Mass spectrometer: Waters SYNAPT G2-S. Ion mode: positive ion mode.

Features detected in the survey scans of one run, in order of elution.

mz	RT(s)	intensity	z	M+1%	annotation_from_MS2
293.134	392	2.4e3	-	-
429.114	397	2.1e5	-	-
185.096	397	7.8e4	-	-
231.101	397	2.9e4	-	-
344.242	397	2.8e4	-	-
400.269	397	1.2e4	-	-
529.260	397	7.0e3	-	-
453.207	397	5.4e3	-	-
389.120	397	5.3e3	1	18
435.198	397	3.3e3	-	-
141.070	397	3.2e3	-	-
233.116	397	2.8e3	-	-
302.232	401	1.1e5	-	-
153.127	401	2.7e4	-	-
135.117	401	1.6e4	-	-
171.138	401	6.4e3	-	-
448.304	401	4.3e3	-	-
107.085	401	3.4e3	-	-
312.216	404	4.3e5	1	15
451.192	404	1.9e4	1	24
253.143	404	1.5e4	-	-
334.199	404	4.8e3	-	-
275.162	404	2.9e3	-	-
189.164	404	2.7e3	-	-
163.075	404	2.2e3	-	-
314.232	409	6.1e5	1	16
355.262	409	8.3e4	1	22
356.242	409	5.6e4	-	-
373.273	409	1.7e4	1	24
277.140	409	7.5e3	-	-
367.135	409	6.6e3	-	-
337.252	409	4.8e3	-	-
326.232	409	3.9e3	-	-
151.076	409	3.5e3	-	-
279.157	409	3.5e3	-	-
191.106	409	3.5e3	-	-
295.151	409	2.7e3	-	-
235.169	409	2.6e3	-	-
147.117	409	2.3e3	-	-
446.289	409	2.3e3	-	-
357.277	413	1.7e4	-	-
533.270	413	9.7e3	-	-
591.311	413	8.2e3	-	-
391.135	413	7.8e3	-	-
199.021	413	6.0e3	-	-
589.297	413	5.2e3	1	35
213.146	413	4.3e3	-	-
281.225	413	2.5e3	-	-
358.258	418	1.0e6	-	-
229.125	418	1.9e4	-	-
535.285	418	1.8e4	1	28
257.226	418	1.2e4	-	-
441.208	418	1.2e4	1	23
321.167	418	1.1e4	-	-
485.233	418	9.7e3	-	-
439.192	418	5.9e3	-	-
651.368	418	4.2e3	-	-
453.172	418	3.9e3	-	-
301.178	418	2.5e3	-	-
414.298	421	2.4e4	-	-
317.174	421	9.5e3	-	-
179.143	421	6.3e3	-	-
161.132	421	5.9e3	-	-
137.132	421	5.2e3	-	-
437.175	421	4.6e3	-	-
382.257	421	2.9e3	-	-
519.217	421	2.8e3	-	-
328.247	426	3.0e5	1	17
255.210	426	7.9e4	-	-	C19H27+
273.220	426	1.7e4	-	-	C19H29O+
467.150	426	1.7e4	-	-
409.147	426	1.0e4	-	-
209.117	426	9.6e3	-	-
215.179	426	5.6e3	-	-
261.109	426	5.4e3	1	22
393.150	426	5.3e3	-	-
413.176	426	4.9e3	-	-
199.148	426	4.2e3	-	-
145.101	426	3.6e3	-	-
251.127	426	3.5e3	-	-
165.091	426	3.0e3	-	-
427.158	426	2.8e3	-	-
479.221	426	2.8e3	-	-
173.132	426	2.5e3	-	-
291.156	426	2.4e3	-	-
340.247	429	3.3e4	1	23
371.256	429	5.5e3	-	-
511.249	429	2.7e3	-	-
163.148	433	3.2e3	-	-
470.286	438	6.8e4	-	-
355.262	438	1.2e4	-	-	C24H35O2+
513.264	438	1.2e4	-	-
279.231	438	4.0e3	-	-
289.177	438	3.8e3	-	-
384.273	438	2.9e3	-	-
337.252	438	2.7e3	-	-
342.263	441	7.1e3	-	-
591.311	446	6.3e3	-	-
416.314	449	3.4e4	-	-
437.212	449	5.7e3	-	-
271.187	449	2.5e3	-	-
395.166	449	2.5e3	-	-
249.184	449	2.3e3	-	-
368.277	454	2.8e3	-	-
288.289	457	4.3e4	1	18
245.078	457	6.4e3	-	-
214.252	457	2.4e3	-	-
370.295	469	2.2e3	-	-
242.284	477	9.9e3	-	-
149.096	482	2.2e3	-	-
258.279	485	8.6e3	-	-
316.320	485	7.6e3	-	-
285.203	485	2.8e3	-	-
329.228	485	2.4e3	-	-
141.983	493	2.6e3	-	-
359.239	497	2.4e4	1	17
139.988	497	6.0e3	-	-
375.212	497	3.3e3	-	-
241.177	502	9.7e3	-	-
332.330	505	2.0e4	1	22
115.964	505	2.7e3	-	-
124.964	510	2.5e3	-	-
100.957	517	3.7e3	-	-
322.271	521	3.4e3	-	-
282.279	521	2.3e3	-	-
365.135	525	5.6e4	1	21
381.109	525	7.2e3	-	-
360.361	525	4.1e3	-	-
395.239	525	2.8e3	-	-
335.125	529	1.1e5	-	-
149.024	529	3.4e3	-	-
313.234	529	2.6e3	-	-
317.208	529	2.4e3	-	-
301.141	533	1.5e4	-	-
295.187	541	6.6e3	-	-
283.224	549	5.9e3	-	-
327.250	549	5.4e3	-	-
350.266	553	1.3e4	1	21
375.249	553	8.5e3	-	-
419.275	553	6.4e3	-	-
331.223	553	5.8e3	-	-
282.278	553	5.0e3	-	-
463.301	553	4.0e3	-	-
366.239	553	3.5e3	-	-
391.224	553	2.3e3	-	-
297.239	561	1.8e4	1	17
311.125	561	3.7e3	-	-
228.232	561	3.2e3	-	-
473.343	566	3.5e4	-	-
429.317	566	2.1e4	-	-
385.291	566	8.5e3	-	-
341.266	566	8.1e3	1	27
533.343	566	6.5e3	-	-
489.318	566	5.7e3	-	-
487.359	566	2.4e3	-	-
184.889	569	2.2e3	-	-
443.333	573	3.3e3	1	25
399.307	573	3.3e3	1	25
403.244	573	2.8e3	-	-
311.255	578	4.4e4	1	16
355.281	578	1.7e4	1	18
170.096	578	6.5e3	-	-
327.228	578	4.5e3	-	-
443.219	578	3.0e3	-	-
427.244	578	2.8e3	-	-
371.254	578	2.5e3	-	-
337.234	581	2.1e4	-	-
256.263	581	6.7e3	-	-
353.208	581	3.7e3	-	-
270.278	586	3.3e3	-	-
282.278	586	2.7e3	-	-
369.259	586	2.4e3	-	-
705.129	586	2.3e3	1	70
282.221	589	8.9e3	1	23
229.141	589	5.3e3	-	-
550.627	594	9.2e3	-	-
325.271	597	9.5e3	-	-
317.120	597	2.5e3	1	17
215.125	597	2.2e3	-	-
369.297	601	2.2e4	-	-
413.322	601	1.7e4	-	-
457.348	601	1.2e4	-	-
385.271	601	4.1e3	-	-
217.104	614	4.0e3	-	-
173.078	617	3.8e3	-	-
393.295	637	1.1e4	-	-
429.238	637	4.2e3	1	27
413.264	637	3.8e3	1	17
610.182	657	8.7e3	1	59
631.110	657	6.3e3	1	49
457.270	661	2.2e3	1	32
701.407	684	3.6e3	-	-
557.091	768	1.3e4	1	51
536.162	768	5.1e3	1	48
124.087	789	2.6e4	1	3
125.082	789	2.9e3	1	12
102.128	792	6.4e3	-	-
103.956	796	6.7e3	-	-
462.860	796	4.9e3	-	-
144.982	796	3.3e3	-	-
105.954	796	3.3e3	-	-
478.833	796	3.2e3	-	-
106.951	796	3.0e3	-	-
242.925	800	1.1e4	-	-
258.899	800	9.0e3	-	-
122.924	800	7.5e3	-	-
394.872	800	6.3e3	1	6
378.899	800	6.2e3	-	-
226.951	800	5.7e3	-	-
446.885	800	5.0e3	-	-
274.872	800	4.4e3	-	-
410.846	800	3.2e3	-	-
128.143	800	3.1e3	-	-
194.117	800	2.9e3	-	-
362.925	800	2.9e3	-	-
734.806	800	2.9e3	-	-
818.768	800	2.6e3	-	-
598.832	800	2.6e3	-	-
530.846	800	2.5e3	-	-
802.795	800	2.4e3	-	-
514.871	800	2.2e3	-	-
430.912	800	2.2e3	-	-
190.912	800	2.2e3	-	-
247.166	804	1.5e4	-	-
230.140	804	7.6e3	-	-
100.112	804	3.3e3	-	-
189.113	804	3.2e3	-	-
139.988	809	2.2e4	1	8
100.957	809	1.2e4	-	-
115.964	809	8.6e3	-	-
124.964	809	7.9e3	-	-
182.962	809	6.3e3	1	15
137.964	809	5.5e3	-	-
138.972	809	3.5e3	-	-
117.959	809	3.2e3	-	-
126.960	809	3.0e3	-	-
141.935	809	2.6e3	-	-
133.929	812	7.3e3	-	-
241.883	812	2.9e3	-	-
113.964	824	2.3e4	-	-
141.959	824	8.1e3	-	-
137.987	828	2.0e4	1	8
126.972	828	5.4e3	1	10
262.857	828	4.0e3	1	12
142.966	828	3.9e3	-	-
158.961	828	3.9e3	-	-
114.971	828	2.8e3	-	-
208.944	828	2.6e3	-	-
172.977	828	2.4e3	-	-
275.887	828	2.3e3	-	-
159.957	832	4.5e3	-	-
117.935	832	4.1e3	-	-
112.956	832	3.6e3	-	-
131.951	832	2.2e3	-	-
191.940	832	2.2e3	-	-
190.933	836	6.5e3	-	-
130.966	836	3.2e3	-	-
